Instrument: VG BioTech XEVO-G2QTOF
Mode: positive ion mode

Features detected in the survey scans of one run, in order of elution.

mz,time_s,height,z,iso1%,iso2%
113.017,433,1.8e2,-,-,-
149.132,433,1.6e2,-,-,-
184.983,433,3.4e2,-,-,-
223.984,434,2.3e2,-,-,-
523.203,434,1.8e2,-,-,-
267.197,434,1.1e2,-,-,-
90.505,434,3.2e2,-,-,-
89.507,434,1.4e2,-,-,-
182.958,434,1.2e2,-,-,-
165.980,434,1.2e2,-,-,-
199.172,434,2.1e2,-,-,-
169.975,434,1.7e2,-,-,-
90.502,434,2.7e2,-,-,-
186.982,435,2.6e2,-,-,-
128.948,435,1.9e2,-,-,-
156.990,435,1.8e2,-,-,-
130.011,435,1.6e2,-,-,-
295.235,435,1.1e2,-,-,-
102.035,435,1.5e2,-,-,-
140.995,435,1.2e2,-,-,-
343.295,435,1.2e2,-,-,-
185.150,436,1.7e2,-,-,-
167.139,436,1.6e2,-,-,-
89.507,436,1.9e2,-,-,-
130.966,436,1.8e2,-,-,-
190.957,436,1.3e2,-,-,-
204.135,437,2.0e2,-,-,-
131.532,437,1.1e2,-,-,-
467.246,437,1.7e2,-,-,-
251.140,437,1.7e2,-,-,-
169.978,437,1.5e2,-,-,-
171.145,438,1.4e2,-,-,-
156.992,438,1.4e2,-,-,-
154.993,438,1.1e2,-,-,-
199.168,438,2.5e2,-,-,-
147.930,438,1.4e2,-,-,-
149.929,438,1.0e2,-,-,-
91.503,438,1.3e2,-,-,-
499.235,439,2.2e2,-,-,-
163.035,439,1.7e2,-,-,-
186.953,439,1.8e2,-,-,-
195.994,439,1.5e2,-,-,-
186.982,439,1.4e2,-,-,-
199.170,439,1.1e2,-,-,-
163.041,440,1.1e2,-,-,-
130.050,440,1.6e2,-,-,-
182.985,440,1.4e2,-,-,-
167.140,440,1.1e2,-,-,-
224.166,440,1.8e2,-,-,-
156.993,440,1.3e2,-,-,-
197.155,440,1.2e2,-,-,-
169.974,440,1.4e2,-,-,-
154.989,440,1.1e2,-,-,-
186.982,440,1.4e2,-,-,-
223.990,441,1.5e2,-,-,-
185.153,441,1.2e2,-,-,-
199.167,441,1.7e2,-,-,-
153.125,441,1.5e2,-,-,-
128.949,441,1.3e2,-,-,-
130.007,441,1.1e2,-,-,-
178.053,441,1.4e2,-,-,-
295.225,441,1.1e2,-,-,-
251.140,442,1.2e2,-,-,-
147.935,442,1.6e2,-,-,-
112.517,442,1.3e2,-,-,-
213.184,442,1.3e2,-,-,-
141.984,442,1.3e2,-,-,-
163.036,444,2.4e2,-,-,-
158.001,444,1.3e2,-,-,-
293.213,444,1.2e2,-,-,-
186.955,444,1.5e2,-,-,-
153.130,444,1.4e2,-,-,-
186.983,444,1.3e2,-,-,-
182.961,444,1.2e2,-,-,-
91.504,444,1.1e2,-,-,-
223.988,445,2.1e2,-,-,-
225.188,445,1.2e2,-,-,-
128.953,446,1.2e2,-,-,-
158.004,446,2.3e2,-,-,-
190.955,446,1.8e2,-,-,-
148.059,446,1.3e2,-,-,-
505.192,446,2.3e2,-,-,-
223.096,446,1.4e2,-,-,-
484.267,447,2.4e2,-,-,-
90.503,447,2.2e2,-,-,-
245.075,447,1.4e2,-,-,-
141.956,447,1.1e2,-,-,-
102.035,447,1.1e2,-,-,-
139.987,448,2.7e2,-,-,-
130.968,448,1.1e2,-,-,-
512.284,448,2.2e2,-,-,-
154.992,448,1.6e2,-,-,-
163.040,448,1.6e2,-,-,-
131.530,448,1.4e2,-,-,-
150.025,448,1.3e2,-,-,-
484.259,448,1.1e2,-,-,-
253.220,449,1.4e2,-,-,-
113.015,449,1.5e2,-,-,-
186.979,449,1.3e2,-,-,-
188.962,449,1.2e2,-,-,-
153.127,449,2.2e2,-,-,-
149.930,449,1.6e2,-,-,-
91.502,449,1.3e2,-,-,-
128.950,449,1.3e2,-,-,-
139.991,449,1.3e2,-,-,-
580.326,450,1.1e2,-,-,-
177.051,450,2.4e2,-,-,-
181.159,450,1.3e2,-,-,-
195.994,450,1.4e2,-,-,-
140.997,450,1.1e2,-,-,-
141.983,451,1.5e2,-,-,-
199.168,451,1.1e2,-,-,-
169.975,451,1.8e2,-,-,-
130.006,451,1.1e2,-,-,-
147.929,451,1.1e2,-,-,-
188.953,451,1.1e2,-,-,-
295.231,452,1.5e2,-,-,-
225.189,453,1.2e2,-,-,-
281.242,453,1.1e2,-,-,-
186.958,453,1.9e2,-,-,-
156.992,453,1.4e2,-,-,-
130.049,454,1.7e2,-,-,-
102.034,454,1.6e2,-,-,-
188.958,454,1.7e2,-,-,-
151.032,454,1.3e2,-,-,-
130.965,455,1.3e2,-,-,-
142.123,455,1.1e2,-,-,-
91.505,455,1.4e2,-,-,-
185.154,455,1.3e2,-,-,-
253.212,455,1.1e2,-,-,-
181.157,455,1.1e2,-,-,-
156.989,455,1.6e2,-,-,-
253.217,455,1.3e2,-,-,-
224.163,456,1.9e2,-,-,-
225.182,456,1.1e2,-,-,-
112.520,456,2.1e2,-,-,-
186.978,456,1.7e2,-,-,-
111.521,456,2.3e2,-,-,-
165.987,457,1.2e2,-,-,-
140.993,457,1.1e2,-,-,-
153.125,457,1.3e2,-,-,-
188.957,458,1.2e2,-,-,-
184.982,458,2.7e2,-,-,-
94.045,458,1.2e2,-,-,-
148.063,458,1.6e2,-,-,-
91.502,458,1.2e2,-,-,-
199.168,459,1.5e2,-,-,-
281.249,459,1.4e2,-,-,-
167.143,459,1.0e2,-,-,-
269.213,459,1.8e2,-,-,-
156.991,459,2.7e2,-,-,-
253.218,459,1.1e2,-,-,-
197.157,459,1.0e2,-,-,-
190.958,459,1.3e2,-,-,-
165.984,459,1.3e2,-,-,-
182.984,459,1.2e2,-,-,-
195.999,460,1.2e2,-,-,-
130.053,460,1.2e2,-,-,-
179.105,460,1.1e2,-,-,-
102.035,460,1.1e2,-,-,-
163.148,460,1.3e2,-,-,-
316.097,461,2.0e2,-,-,-
223.988,461,1.7e2,-,-,-
305.077,461,1.4e2,-,-,-
102.032,461,1.2e2,-,-,-
528.212,461,2.6e2,-,-,-
308.113,461,2.1e2,-,-,-
550.161,461,1.9e2,-,-,-
199.171,461,1.1e2,-,-,-
528.222,461,2.6e2,-,-,-
308.108,461,2.6e2,1,33,-
405.244,461,2.1e2,-,-,-
552.240,461,1.5e2,-,-,-
303.575,461,1.2e2,-,-,-
326.088,462,3.6e2,-,-,-
1021.398,462,3.2e2,1,69,-
324.084,462,2.6e2,-,-,-
552.229,462,2.5e2,-,-,-
251.201,462,1.5e2,-,-,-
325.589,463,3.3e2,-,-,-
552.218,463,2.2e2,-,-,-
186.982,463,1.5e2,-,-,-
1059.339,463,1.3e2,-,-,-
128.952,463,1.2e2,-,-,-
141.952,463,1.0e2,-,-,-
493.171,464,2.9e2,-,-,-
316.102,464,2.4e2,-,-,-
345.596,464,1.5e2,-,-,-
90.502,464,1.5e2,-,-,-
514.215,464,1.3e2,-,-,-
281.246,464,1.2e2,-,-,-
326.588,464,1.4e2,-,-,-
224.164,465,1.7e2,-,-,-
295.227,465,1.2e2,-,-,-
112.521,465,1.2e2,-,-,-
171.994,465,1.1e2,-,-,-
184.981,465,3.6e2,-,-,-
139.992,465,1.4e2,-,-,-
199.986,465,1.1e2,-,-,-
186.959,465,1.1e2,-,-,-
